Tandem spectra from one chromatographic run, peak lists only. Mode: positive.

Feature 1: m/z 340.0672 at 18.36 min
ion 119.048: 8
ion 177.065: 9
ion 178.075: 18
ion 202.073: 24
ion 203.077: 12
ion 220.084: 100
ion 221.088: 20
ion 242.062: 18
ion 243.069: 16
ion 260.074: 37

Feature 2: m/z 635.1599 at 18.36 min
ion 112.052: 5
ion 202.073: 4
ion 220.084: 100
ion 221.086: 10
ion 300.052: 3
ion 318.059: 20
ion 319.063: 6

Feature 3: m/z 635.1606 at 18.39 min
ion 112.048: 4
ion 136.071: 4
ion 220.082: 100
ion 221.088: 18
ion 300.043: 4
ion 318.060: 12

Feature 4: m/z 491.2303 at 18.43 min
ion 97.029: 9
ion 133.099: 10
ion 137.026: 12
ion 150.059: 9
ion 426.337: 9
ion 444.350: 100
ion 445.359: 71
ion 446.343: 26
ion 448.376: 10
ion 489.410: 32

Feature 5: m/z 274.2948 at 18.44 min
ion 106.084: 35
ion 156.079: 69
ion 184.076: 77
ion 185.077: 34
ion 188.072: 33
ion 198.051: 31
ion 202.085: 58
ion 240.067: 32
ion 254.245: 32
ion 256.266: 100

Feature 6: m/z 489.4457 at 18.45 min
ion 168.081: 8
ion 185.119: 8
ion 205.117: 6
ion 242.990: 8
ion 248.104: 11
ion 297.083: 6
ion 405.196: 8
ion 444.348: 100
ion 445.349: 39
ion 446.345: 11

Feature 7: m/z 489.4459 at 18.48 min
ion 144.105: 8
ion 220.088: 13
ion 237.064: 8
ion 246.956: 8
ion 253.940: 8
ion 305.082: 9
ion 444.350: 100
ion 445.356: 55
ion 446.355: 14
ion 447.342: 10

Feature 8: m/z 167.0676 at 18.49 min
ion 109.057: 10
ion 115.005: 35
ion 121.035: 12
ion 133.015: 57
ion 134.009: 10
ion 150.043: 9
ion 151.024: 100
ion 153.007: 9

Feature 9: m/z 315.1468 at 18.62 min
ion 147.121: 4
ion 149.060: 5
ion 153.094: 4
ion 177.068: 12
ion 178.075: 22
ion 192.090: 4
ion 202.071: 46
ion 203.078: 8
ion 205.060: 4
ion 220.085: 100

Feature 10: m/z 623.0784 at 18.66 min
ion 331.955: 11
ion 393.971: 24
ion 413.977: 14
ion 415.972: 11
ion 455.987: 20
ion 475.994: 25
ion 477.990: 43
ion 540.007: 100
ion 541.006: 11
ion 558.017: 32

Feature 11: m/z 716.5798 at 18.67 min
ion 98.099: 9
ion 107.085: 7
ion 220.082: 10
ion 237.222: 9
ion 280.258: 11
ion 304.087: 8
ion 326.187: 8
ion 575.502: 100
ion 576.507: 32
ion 577.515: 15

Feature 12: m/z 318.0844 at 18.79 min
ion 176.056: 5
ion 177.081: 10
ion 178.072: 28
ion 185.046: 5
ion 190.080: 4
ion 193.074: 5
ion 202.074: 35
ion 203.080: 12
ion 220.085: 100
ion 221.082: 8

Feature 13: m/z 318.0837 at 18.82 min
ion 132.005: 4
ion 160.053: 4
ion 176.054: 5
ion 177.079: 12
ion 178.072: 44
ion 185.054: 4
ion 202.071: 34
ion 203.079: 18
ion 220.082: 100
ion 221.085: 14

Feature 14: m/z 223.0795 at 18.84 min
ion 130.064: 37
ion 147.082: 37
ion 150.093: 35
ion 153.985: 38
ion 165.021: 40
ion 182.094: 38
ion 190.997: 65
ion 207.031: 100
ion 208.033: 49
ion 210.016: 49

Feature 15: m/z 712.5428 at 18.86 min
ion 120.968: 15
ion 164.008: 35
ion 220.087: 11
ion 239.243: 9
ion 337.205: 7
ion 549.475: 19
ion 550.493: 14
ion 571.472: 17
ion 572.470: 16
ion 575.501: 100

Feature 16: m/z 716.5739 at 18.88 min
ion 109.104: 4
ion 135.119: 8
ion 164.006: 7
ion 237.220: 8
ion 280.261: 11
ion 311.257: 4
ion 340.295: 6
ion 575.504: 100
ion 576.509: 42
ion 577.506: 11

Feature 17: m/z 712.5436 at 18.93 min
ion 120.964: 19
ion 123.042: 19
ion 164.010: 32
ion 280.261: 11
ion 549.497: 28
ion 571.472: 51
ion 572.460: 14
ion 572.485: 18
ion 575.505: 100
ion 669.443: 20

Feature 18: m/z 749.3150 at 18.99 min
ion 121.096: 58
ion 183.151: 62
ion 321.126: 63
ion 332.113: 59
ion 350.102: 79
ion 355.246: 59
ion 407.060: 63
ion 659.281: 100
ion 675.082: 59
ion 703.256: 77

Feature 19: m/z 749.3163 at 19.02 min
ion 277.140: 22
ion 285.994: 22
ion 305.011: 27
ion 368.167: 22
ion 381.132: 21
ion 569.275: 23
ion 659.263: 100
ion 660.269: 43
ion 703.243: 36
ion 703.583: 24

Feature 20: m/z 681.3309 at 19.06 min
ion 98.070: 27
ion 220.108: 35
ion 231.050: 28
ion 286.132: 38
ion 293.120: 32
ion 294.167: 28
ion 295.148: 31
ion 332.127: 31
ion 437.200: 49
ion 591.279: 100

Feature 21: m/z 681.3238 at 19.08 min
ion 195.094: 18
ion 287.160: 16
ion 305.133: 20
ion 336.055: 16
ion 421.143: 14
ion 545.263: 24
ion 591.279: 100
ion 592.279: 35
ion 635.276: 61
ion 679.457: 14

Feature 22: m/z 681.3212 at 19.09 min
ion 173.082: 18
ion 207.103: 15
ion 275.094: 14
ion 345.211: 14
ion 545.275: 37
ion 591.276: 100
ion 592.267: 15
ion 635.264: 36
ion 635.339: 14
ion 636.298: 14

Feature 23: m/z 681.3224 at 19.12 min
ion 184.066: 23
ion 224.072: 24
ion 327.964: 24
ion 545.262: 56
ion 551.337: 28
ion 589.268: 30
ion 591.277: 100
ion 592.282: 60
ion 635.275: 52
ion 678.266: 25

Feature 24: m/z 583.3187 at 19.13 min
ion 137.058: 76
ion 181.084: 66
ion 200.082: 57
ion 247.019: 64
ion 271.126: 62
ion 310.185: 55
ion 311.142: 54
ion 455.225: 54
ion 456.196: 53
ion 558.012: 100

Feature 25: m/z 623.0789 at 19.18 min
ion 331.957: 16
ion 393.972: 20
ion 413.978: 18
ion 415.974: 12
ion 455.989: 24
ion 475.996: 29
ion 477.990: 38
ion 540.008: 100
ion 541.010: 15
ion 558.016: 38

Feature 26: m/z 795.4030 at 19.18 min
ion 107.047: 46
ion 192.023: 42
ion 223.059: 66
ion 301.121: 45
ion 323.194: 50
ion 523.465: 45
ion 659.332: 60
ion 705.351: 100
ion 734.469: 48
ion 749.336: 48

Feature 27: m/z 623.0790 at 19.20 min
ion 331.955: 9
ion 393.974: 24
ion 413.977: 14
ion 415.974: 13
ion 455.988: 20
ion 475.994: 23
ion 477.988: 43
ion 540.007: 100
ion 541.010: 14
ion 558.017: 38

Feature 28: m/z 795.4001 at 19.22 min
ion 176.069: 42
ion 376.258: 45
ion 430.972: 49
ion 550.486: 62
ion 587.393: 48
ion 659.346: 85
ion 705.341: 100
ion 734.471: 56
ion 735.465: 79
ion 749.334: 61

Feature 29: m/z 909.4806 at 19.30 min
ion 176.064: 66
ion 229.141: 48
ion 259.165: 49
ion 319.158: 50
ion 381.076: 55
ion 441.168: 47
ion 470.846: 48
ion 734.471: 100
ion 735.494: 58
ion 820.414: 57

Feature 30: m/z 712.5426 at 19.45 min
ion 120.966: 15
ion 123.045: 8
ion 164.009: 46
ion 549.483: 38
ion 550.497: 20
ion 571.471: 47
ion 572.471: 12
ion 575.505: 100
ion 669.445: 34
ion 670.450: 10

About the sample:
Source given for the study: Colostethus panamansis
Acquired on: maXis
Study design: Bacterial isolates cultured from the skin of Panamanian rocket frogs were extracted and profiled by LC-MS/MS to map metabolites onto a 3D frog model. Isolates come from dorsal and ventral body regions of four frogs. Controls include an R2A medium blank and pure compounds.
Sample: medium: R2A broth; setting: ventral skin; extract: ethyl acetate
Data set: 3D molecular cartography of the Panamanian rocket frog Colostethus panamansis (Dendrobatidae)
